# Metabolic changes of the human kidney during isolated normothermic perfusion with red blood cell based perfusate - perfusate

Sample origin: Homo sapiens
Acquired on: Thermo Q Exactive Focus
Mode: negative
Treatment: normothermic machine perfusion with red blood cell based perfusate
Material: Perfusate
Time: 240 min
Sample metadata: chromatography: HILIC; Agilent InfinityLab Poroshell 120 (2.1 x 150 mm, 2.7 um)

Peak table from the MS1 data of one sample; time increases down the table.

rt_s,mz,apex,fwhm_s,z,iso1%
21,195.114,3.3e4,21,-,-
21,476.671,3.0e4,4,-,-
21,138.910,7.5e4,9,-,-
21,96.986,7.2e4,3,-,-
21,200.911,3.9e4,13,-,-
22,156.944,1.1e5,9,-,-
22,159.075,7.0e4,71,-,-
22,420.752,3.5e4,5,-,-
22,161.935,1.3e5,12,-,-
22,416.815,7.0e4,8,-,-
22,159.102,3.3e4,67,-,-
22,162.931,6.3e4,11,-,-
22,167.057,2.8e4,65,-,-
23,345.882,3.1e4,6,-,-
23,136.991,3.1e4,66,-,-
23,183.097,7.9e4,70,-,-
23,112.001,3.1e4,13,-,-
23,122.024,2.8e4,2,-,-
24,292.836,1.9e5,10,-,-
24,175.124,7.6e4,73,-,-
24,215.138,5.4e4,70,-,-
24,244.897,4.7e4,24,-,-
24,315.893,3.8e4,13,-,-
24,293.836,3.6e4,9,-,-
24,338.795,1.2e5,20,-,-
24,161.108,1.1e5,72,-,-
24,317.890,4.0e4,22,-,-
24,215.074,3.0e4,69,-,-
24,156.921,1.5e5,13,-,-
24,152.035,1.1e5,27,-,-
24,221.874,4.8e4,10,-,-
24,114.056,2.7e4,39,-,-
25,76.970,6.0e4,75,-,-
25,116.963,4.4e4,2,-,-
26,156.998,1.3e5,71,-,-
26,96.986,6.9e4,6,-,-
26,223.872,4.0e4,12,-,-
26,87.045,2.3e5,50,-,-
27,394.867,6.9e4,19,1,27
27,162.982,5.5e4,95,-,-
